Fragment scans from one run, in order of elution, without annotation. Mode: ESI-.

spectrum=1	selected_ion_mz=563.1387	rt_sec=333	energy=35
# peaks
269.0893 100
431.2737 16
443.3780 4
518.2386 2
413.0176 2
311.1274 2
517.6319 2
557.7141 2
253.2138 1
472.9052 1
417.9736 1
544.5848 1
519.9606 1
536.3694 1
213.0897 1

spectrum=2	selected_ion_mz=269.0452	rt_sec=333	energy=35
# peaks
223.1362 100
224.9294 76
250.8645 55
201.1183 22
181.0413 19
226.0964 10
149.0714 10
224.0513 10
197.9252 10
227.2422 9
206.9692 7
240.9802 6
222.0052 5
160.8864 5
150.9757 5
121.0127 3
194.8625 3
184.9295 3
184.0793 3
183.2113 2
182.0433 1
208.8521 1

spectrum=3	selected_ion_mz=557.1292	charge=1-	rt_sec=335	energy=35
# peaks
514.0965 100
498.1342 9
539.5974 7
484.2244 6
495.8914 6
468.1820 5
424.5060 5
473.4320 4
468.9188 4
540.4973 3
418.9547 3
470.9422 2
349.1226 1
511.7163 1

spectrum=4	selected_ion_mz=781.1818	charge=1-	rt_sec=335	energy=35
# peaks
737.3685 100
735.7831 9
742.3531 8
746.5596 6
734.5272 6
703.0768 4
340.3966 2
489.3745 2
755.6508 2
761.5031 2
691.7684 2
721.6411 1

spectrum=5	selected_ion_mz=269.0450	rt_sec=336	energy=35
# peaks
225.0663 100
223.0055 68
226.9921 35
250.9030 29
226.1358 26
183.0945 25
200.9848 23
207.0969 22
181.0771 18
151.0496 16
149.0260 14
169.1607 10
183.9896 10
159.0822 7
154.9665 4
197.2359 3
212.9758 3
188.8630 3
203.0012 2
195.2384 2
205.2050 2
132.1011 2
179.0554 1
251.9419 1

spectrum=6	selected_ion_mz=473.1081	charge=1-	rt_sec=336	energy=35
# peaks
269.1014 100
268.0023 28
311.1071 11
413.2264 9
426.9492 5
399.9901 4
428.5155 4
270.1055 3
341.3339 3
326.7835 3
240.7709 3
414.2185 3
308.2627 2
214.9444 2
336.8011 2
374.1958 2
404.7088 2
429.2984 1
283.1860 1
401.8202 1

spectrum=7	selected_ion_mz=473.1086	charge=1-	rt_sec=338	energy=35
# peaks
269.0871 100
268.0190 38
311.2808 13
426.8876 9
413.2712 7
270.1971 5
454.6972 5
323.8989 4
399.0218 4
163.1428 3
384.2225 3
428.8478 3
382.8853 3
341.3781 2
411.8619 2
323.1475 2
335.0410 2
267.0452 2
307.0176 1
464.4386 1
290.3643 1
309.2377 1
164.0482 1
349.1551 1
149.1727 1
424.9272 1

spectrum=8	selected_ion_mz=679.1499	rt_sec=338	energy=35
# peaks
635.3858 100
530.8091 13
544.7238 8
589.9194 7
632.9025 7
633.6998 5
616.7720 4
588.7138 4
528.6624 3
639.2316 3
666.6458 3
655.6104 1
630.8671 1

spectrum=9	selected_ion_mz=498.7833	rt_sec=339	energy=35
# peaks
353.0555 100
190.8777 37
489.8701 20
408.7668 13
453.0109 12
353.8970 10
367.8920 9
262.9485 8
456.6788 8
476.1738 7
430.2342 5
238.0293 4
480.3712 3
453.7122 3

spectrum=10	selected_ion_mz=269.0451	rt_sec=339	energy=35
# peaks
225.0259 100
223.0842 53
250.9469 31
180.9671 16
227.0372 12
196.9858 8
241.1991 6
212.1515 4
148.9828 4
201.2104 4
195.1349 4
207.0074 3
179.1007 2
183.0808 2
174.9767 2
185.1640 2
209.0161 1
182.1459 1
151.9347 1

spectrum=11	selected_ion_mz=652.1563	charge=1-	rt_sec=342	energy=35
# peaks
606.4738 100
608.3560 82
562.6759 81
590.7476 53
618.9010 53
605.8243 52
577.8027 30
584.6937 22
615.8203 20
628.7130 19
583.7997 13
580.6977 11
489.2863 10

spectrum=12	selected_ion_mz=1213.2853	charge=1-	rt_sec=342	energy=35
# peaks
1128.7129 100
997.5896 52

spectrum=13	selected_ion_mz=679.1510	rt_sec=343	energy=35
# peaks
635.2185 100
646.9426 11
656.1177 10
588.6483 9
632.8000 9
607.0674 7
633.4871 5
473.2891 5
619.1902 5
604.5426 5
573.7360 4
532.0704 3
602.8541 2

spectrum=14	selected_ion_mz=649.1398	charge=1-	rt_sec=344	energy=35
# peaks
605.3055 100
269.1384 3
502.8136 3
602.6904 2
558.3196 2
625.8384 2
617.2857 2
553.5612 1
588.6463 1

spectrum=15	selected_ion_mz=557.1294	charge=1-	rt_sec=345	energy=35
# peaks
513.2328 100
471.1965 4
482.8720 2
494.6663 1
511.9132 1

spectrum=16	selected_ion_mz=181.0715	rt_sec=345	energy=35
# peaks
163.0461 100
100.9005 42
118.8930 35
136.8472 33
143.0073 14
130.9600 13
148.8453 12
160.9491 10
112.9752 9
96.9467 6
104.8952 5
84.8797 4
58.9574 3
114.9737 3
72.8878 2
150.9551 2
80.9257 1
122.9899 1

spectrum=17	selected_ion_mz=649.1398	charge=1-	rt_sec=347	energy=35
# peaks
605.3492 100
617.3751 8
473.3470 5
602.7241 2
603.8948 2
628.7546 2
559.6313 2
511.4088 2
431.3596 1
558.6992 1
557.6629 1
340.9462 1
516.4374 1

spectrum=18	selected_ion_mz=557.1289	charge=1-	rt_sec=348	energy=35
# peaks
513.2435 100
471.2293 3
163.1001 2
466.7096 2
280.9888 1

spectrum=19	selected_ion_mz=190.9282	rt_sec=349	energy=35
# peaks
146.8567 100

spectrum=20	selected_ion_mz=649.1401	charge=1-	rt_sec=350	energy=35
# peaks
605.2958 100
602.6823 5
625.8702 5
269.0965 3
588.8578 3
431.2025 3
574.7416 2
420.1300 2
606.4714 1
407.4561 1
558.8849 1

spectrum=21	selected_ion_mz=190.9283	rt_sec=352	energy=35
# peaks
146.9165 100
111.0579 2
84.9216 1

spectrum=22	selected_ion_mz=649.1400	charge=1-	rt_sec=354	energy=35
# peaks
606.3352 100
626.7310 16
603.7470 15
627.7519 6
559.8285 4
342.6762 2
268.8200 2
564.0306 2
505.1707 1

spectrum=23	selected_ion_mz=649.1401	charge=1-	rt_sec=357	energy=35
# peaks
607.2116 100
504.7762 58
605.0573 54
633.3339 36
342.9346 35
473.2642 28
606.2954 24
582.6724 22
607.9453 19
503.9730 13
575.3455 11
471.2767 10
562.7837 5

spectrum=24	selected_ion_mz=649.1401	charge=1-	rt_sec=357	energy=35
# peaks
606.2311 100
603.8290 12
504.9609 3
630.9038 3
503.8546 2
576.8293 2
268.9025 1
575.6301 1
561.0174 1

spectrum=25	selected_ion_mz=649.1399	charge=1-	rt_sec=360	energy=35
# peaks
607.2610 100
605.1066 61
489.4675 27
505.0423 19
582.6917 18
576.9174 18
616.6253 16
563.3770 16
560.8046 14
578.7836 13
270.8472 12
586.8716 11
561.6979 11
577.6441 8
421.1246 8
342.9735 6
518.0505 3

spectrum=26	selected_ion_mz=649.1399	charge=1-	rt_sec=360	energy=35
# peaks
606.3375 100
574.8719 10
603.8070 9
605.3589 5
563.4393 5
562.4787 4
474.1340 4
626.8525 4
594.5311 3
537.9831 3
559.5196 2
572.2411 2
270.1294 1
516.8823 1
532.4088 1

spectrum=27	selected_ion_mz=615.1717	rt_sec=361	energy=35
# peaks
469.2643 100
427.0553 69
471.1682 58
513.2130 38
553.1000 30
307.1546 28
509.1688 20
525.8049 17
425.0980 17
325.2805 12
571.9207 10
555.0958 10
481.7808 9
532.0496 9
451.4846 8
307.9537 8
570.9552 8
569.7351 7
530.2881 7
229.2057 7
470.1312 5
568.6730 5
437.6666 5
456.9639 5
348.9938 4
335.7361 4
427.6851 4
579.9133 4

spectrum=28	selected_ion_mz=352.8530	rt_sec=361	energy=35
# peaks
262.8112 100
264.9690 11
190.8409 8
307.0023 7
218.8739 3
234.9216 3

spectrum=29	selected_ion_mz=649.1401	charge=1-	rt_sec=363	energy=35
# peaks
607.1801 100
562.4573 41
604.8091 30
606.2117 16
627.8793 13
343.1731 12
563.9061 10
540.7438 10
504.5714 8
632.8292 8
582.9341 6
535.6952 6
560.7774 5
506.0062 5
513.9189 3
420.6674 3

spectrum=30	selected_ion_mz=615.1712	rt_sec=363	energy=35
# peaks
469.1513 100
471.2430 87
427.2061 37
451.1232 32
425.1476 19
307.0311 13
525.0786 9
513.1703 8
325.2736 7
397.8942 7
518.7794 6
553.2007 6
581.7525 6
247.1600 6
597.0973 5
542.3730 5
349.0859 4
289.3098 4
568.8751 4
525.8531 4
582.8266 4
389.1484 3
584.6655 3
555.5765 3
587.5879 3
473.2476 2
524.0066 2
435.8392 2

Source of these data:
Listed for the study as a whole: Petroselinum crispum, blank sample
Mass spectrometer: LTQ-FT (Thermo Fisher Scientific)
Sample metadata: tissue: shoot; treatment: cultivation shelf grown, 15N labeled; organism: Petroselinum crispum; cultivar: Paramount
Data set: LC-MS analysis of parsley
